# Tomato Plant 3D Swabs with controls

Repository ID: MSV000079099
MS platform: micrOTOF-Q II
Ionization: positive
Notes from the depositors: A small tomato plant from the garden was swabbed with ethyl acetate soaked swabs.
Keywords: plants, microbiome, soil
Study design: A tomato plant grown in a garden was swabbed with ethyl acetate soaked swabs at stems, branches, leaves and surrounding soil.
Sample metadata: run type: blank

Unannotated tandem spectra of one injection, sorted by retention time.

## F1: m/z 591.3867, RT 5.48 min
++++ [50-100%] | 533.480	479.349
+++ [15-50%] | 534.484	531.463	481.368	480.354	421.335	419.319	367.205	213.117

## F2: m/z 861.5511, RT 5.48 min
++++ [50-100%] | 801.679	800.673	740.642	360.245
+++ [15-50%] | 568.465	378.263	342.233	332.251	314.236	296.224

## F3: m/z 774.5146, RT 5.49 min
++++ [50-100%] | 714.622	334.227
+++ [15-50%] | 772.643	715.627	654.593	602.475	542.444	430.299	316.216	288.213

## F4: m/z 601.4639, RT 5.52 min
++++ [50-100%] | 493.363	488.389	421.336
+++ [15-50%] | 599.563	545.491	433.333	345.272	321.187	225.120	150.158

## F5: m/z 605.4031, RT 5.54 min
++++ [50-100%] | 545.287	493.192
+++ [15-50%] | 546.291	494.193	433.180	381.088	321.075	225.040
++ [4-15%] | 434.184	207.031

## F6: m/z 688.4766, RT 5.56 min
++++ [50-100%] | 631.307	628.346	516.241	251.049
+++ [15-50%] | 686.342	629.349	576.252	517.245	308.099	269.056

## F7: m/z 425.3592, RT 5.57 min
++++ [50-100%] | 423.252
++ [4-15%] | 407.223
+ [0-4%] | 408.228	391.189

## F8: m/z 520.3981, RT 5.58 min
++++ [50-100%] | 250.103
+++ [15-50%] | 408.206	296.100	278.091	251.107
++ [4-15%] | 409.208	297.106	279.091	232.094	191.075

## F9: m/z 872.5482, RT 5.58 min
++++ [50-100%] | 814.420	813.416	812.388	390.122	372.118	326.121	308.111
+++ [15-50%] | 753.390	752.379	344.130

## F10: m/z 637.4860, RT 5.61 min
++++ [50-100%] | 635.339
+++ [15-50%] | 523.233	397.204	313.128
++ [4-15%] | 634.331	524.242	522.221	505.229	398.212	314.129

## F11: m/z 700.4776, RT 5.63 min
++++ [50-100%] | 640.015	527.965	319.929
+++ [15-50%] | 641.014	587.944	528.964	415.918	301.934	273.956	255.959

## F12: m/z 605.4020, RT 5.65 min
++++ [50-100%] | 603.024	602.026	545.005
+++ [15-50%] | 546.006	492.939	489.972	432.959	224.923	206.927	150.027

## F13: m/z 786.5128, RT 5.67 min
++++ [50-100%] | 727.012	345.926	299.954
+++ [15-50%] | 728.019	725.987	720.114	614.965	281.953	276.960	253.983

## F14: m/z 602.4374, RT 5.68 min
++++ [50-100%] | 600.019	544.998	492.930	489.972	487.966	432.954	316.954	224.922	176.964
+++ [15-50%] | 562.967

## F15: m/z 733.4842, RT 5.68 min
++++ [50-100%] | 673.004	560.953
+++ [15-50%] | 731.040	674.005	621.944	620.939	561.954	448.907	278.899
++ [4-15%] | 617.966

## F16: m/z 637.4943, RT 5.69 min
++++ [50-100%] | 635.006	634.004
+++ [15-50%] | 520.947	398.015	397.004	347.056	329.017	313.973
++ [4-15%] | 409.887	147.011

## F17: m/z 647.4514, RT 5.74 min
++++ [50-100%] | 535.261
+++ [15-50%] | 536.261	517.255	423.152	405.143
++ [4-15%] | 645.386	607.315	537.268	518.253	424.157

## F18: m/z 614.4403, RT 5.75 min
++++ [50-100%] | 502.253
+++ [15-50%] | 503.260	390.146	150.114
++ [4-15%] | 504.248	480.314	372.137	333.137	331.111	164.123

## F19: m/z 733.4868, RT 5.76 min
++++ [50-100%] | 731.468	673.385	561.278
+++ [15-50%] | 730.439	674.391	621.292	450.158	449.169	279.056	150.113

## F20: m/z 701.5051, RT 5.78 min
++++ [50-100%] | 361.194
+++ [15-50%] | 362.196
++ [4-15%] | 699.462	640.374	589.316	528.266	477.194	459.262	417.174	320.112

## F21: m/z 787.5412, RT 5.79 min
++++ [50-100%] | 727.439	705.462
+++ [15-50%] | 785.487	728.440	720.528	706.459	615.323	361.171	323.120	277.123

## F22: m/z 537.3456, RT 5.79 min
++++ [50-100%] | 535.333	534.333
+++ [15-50%] | 533.325	469.265	379.245	313.148	299.130
++ [4-15%] | 423.221	378.264	300.126

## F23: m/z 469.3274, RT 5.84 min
++++ [50-100%] | 329.315
+++ [15-50%] | 466.569	427.520

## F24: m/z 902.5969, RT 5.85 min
++++ [50-100%] | 900.981	842.941	349.282
+++ [15-50%] | 845.909	840.931	782.885	423.380	386.327	331.267	303.256

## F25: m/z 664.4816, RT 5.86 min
++++ [50-100%] | 662.781	552.591
+++ [15-50%] | 553.594	550.611	438.441	380.374	334.348	324.285	278.261	260.242

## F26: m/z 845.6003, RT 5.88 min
++++ [50-100%] | 843.971	786.936	785.925	673.758	561.589	279.211
+++ [15-50%] | 842.990	733.799	297.223	150.197

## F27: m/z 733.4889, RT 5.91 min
++++ [50-100%] | 673.609	561.463	279.150
+++ [15-50%] | 731.682	730.682	674.615	622.504	621.497	449.311	297.163

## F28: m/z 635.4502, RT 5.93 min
++++ [50-100%] | 633.578	523.440	521.423
+++ [15-50%] | 524.442	522.426
++ [4-15%] | 579.513	577.500	411.288	410.276	409.269

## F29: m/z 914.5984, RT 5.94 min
++++ [50-100%] | 856.783	855.772	854.764	682.582	418.278
+++ [15-50%] | 794.729	372.262	354.250	326.249	308.236

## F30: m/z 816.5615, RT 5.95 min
++++ [50-100%] | 814.731	759.677	756.706	323.184	305.177	293.238	259.151	150.162
+++ [15-50%] | 644.553	245.138

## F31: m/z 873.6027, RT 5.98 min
++++ [50-100%] | 871.839	870.798	869.864	788.044	553.502

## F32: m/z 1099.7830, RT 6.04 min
++++ [50-100%] | 553.506	313.248
+++ [15-50%] | 554.511	314.252
++ [4-15%] | 569.504	555.510	315.249	263.256
+ [0-4%] | 570.511	312.241

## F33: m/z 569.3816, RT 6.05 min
++++ [50-100%] | 402.282	401.285
+++ [15-50%] | 329.246

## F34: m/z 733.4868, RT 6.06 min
++++ [50-100%] | 731.690	730.679	673.610	477.418	391.365	294.199	279.148
+++ [15-50%] | 561.460	392.370	239.145

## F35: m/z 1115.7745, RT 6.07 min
++++ [50-100%] | 569.506
+++ [15-50%] | 570.511
++ [4-15%] | 1113.983	1053.932	648.580	571.506	553.504	412.302
+ [0-4%] | 647.590	310.248

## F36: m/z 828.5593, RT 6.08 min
++++ [50-100%] | 770.722	658.570	598.535
+++ [15-50%] | 771.719	768.705	710.682	486.384	334.236	306.238	288.223

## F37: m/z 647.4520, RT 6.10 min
++++ [50-100%] | 535.545
+++ [15-50%] | 589.688	537.560	536.552	477.518	423.375
++ [4-15%] | 645.743	591.634	590.690	213.169

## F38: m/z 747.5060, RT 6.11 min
++++ [50-100%] | 744.843	687.760	575.590	251.197
+++ [15-50%] | 745.848	688.774	635.634	463.421	269.212	205.172

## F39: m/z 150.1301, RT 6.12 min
++++ [50-100%] | 135.160
+++ [15-50%] | 134.152
++ [4-15%] | 136.165
+ [0-4%] | 121.142	120.131

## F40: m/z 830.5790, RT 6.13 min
++++ [50-100%] | 828.898	770.871	295.242	288.278	277.225
+++ [15-50%] | 658.706	598.653	486.487	334.306	270.261

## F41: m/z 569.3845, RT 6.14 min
++++ [50-100%] | 566.613
+++ [15-50%] | 567.624	565.615	527.601	401.361	329.311
++ [4-15%] | 498.469	317.308	315.182	151.191

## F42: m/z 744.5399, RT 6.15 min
++++ [50-100%] | 687.766	684.802	575.594	572.627	269.215	251.199
+++ [15-50%] | 742.830	685.802	515.548	460.456

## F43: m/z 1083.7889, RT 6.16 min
++++ [50-100%] | 553.619	313.311
+++ [15-50%] | 554.621	314.321
++ [4-15%] | 907.977	747.807	569.615	555.620	362.396	315.310

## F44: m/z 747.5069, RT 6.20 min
++++ [50-100%] | 745.846	744.844	251.196
+++ [15-50%] | 687.761	685.802	684.795	632.671	572.626	460.452	269.214

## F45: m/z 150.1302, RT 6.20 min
++++ [50-100%] | 135.160
+++ [15-50%] | 134.152
++ [4-15%] | 136.164
+ [0-4%] | 120.131

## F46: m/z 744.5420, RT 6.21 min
++++ [50-100%] | 684.797	572.624	251.198
+++ [15-50%] | 742.829	687.763	685.798	632.670	460.453	308.277	269.216

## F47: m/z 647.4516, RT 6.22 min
++++ [50-100%] | 587.669	535.545
+++ [15-50%] | 645.735	588.670	537.559	536.547	475.497	423.370	211.149	150.189

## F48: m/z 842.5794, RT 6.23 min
++++ [50-100%] | 783.882	782.874	670.701	346.308	300.284
+++ [15-50%] | 610.656	498.486	318.301	282.266	254.258

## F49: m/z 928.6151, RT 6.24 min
++++ [50-100%] | 869.972	868.946	326.308
+++ [15-50%] | 870.975	756.777	636.679	390.351	372.332	344.328	308.293

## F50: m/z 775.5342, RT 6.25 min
++++ [50-100%] | 663.673	150.191
+++ [15-50%] | 773.888	664.688	645.666	551.504	533.483	477.397	391.438	136.168

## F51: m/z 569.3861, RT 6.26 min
++++ [50-100%] | 327.332	313.311
+++ [15-50%] | 567.648	328.334
++ [4-15%] | 329.321	315.309	314.311	277.331	263.317	261.254

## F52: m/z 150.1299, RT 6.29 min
++++ [50-100%] | 135.133
++ [4-15%] | 136.135	134.124
+ [0-4%] | 122.120	120.106

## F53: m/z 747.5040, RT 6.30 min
++++ [50-100%] | 688.641	251.145
+++ [15-50%] | 745.694	744.691	689.650	687.617	666.662	269.158	205.131
++ [4-15%] | 233.131

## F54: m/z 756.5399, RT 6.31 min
++++ [50-100%] | 696.660	584.511	472.361	320.217
+++ [15-50%] | 697.662	644.547	585.515	360.216	302.202	274.200

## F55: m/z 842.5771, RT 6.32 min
++++ [50-100%] | 784.738	783.739	782.713	670.565	346.239	300.222
+++ [15-50%] | 761.756	610.535	558.418	498.390

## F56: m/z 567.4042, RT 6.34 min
++++ [50-100%] | 565.548	564.542	563.539
+++ [15-50%] | 329.266	327.278	313.241
++ [4-15%] | 452.399	432.474	401.278	263.275

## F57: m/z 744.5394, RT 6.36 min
++++ [50-100%] | 742.677	688.654	687.618	682.640	577.552	403.327	251.145
+++ [15-50%] | 570.493	485.397	150.158

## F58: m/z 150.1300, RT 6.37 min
++++ [50-100%] | 135.130
++ [4-15%] | 136.136	134.123
+ [0-4%] | 122.118	121.109	120.101

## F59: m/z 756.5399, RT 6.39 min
++++ [50-100%] | 150.156
+++ [15-50%] | 753.605	697.646	696.648	644.537	584.495	472.352	320.212
++ [4-15%] | 754.602	585.502

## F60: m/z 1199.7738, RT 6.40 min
++++ [50-100%] | 922.761	921.752	219.218
+++ [15-50%] | 899.768	220.220
++ [4-15%] | 1087.730	901.759	732.544	731.547	601.475
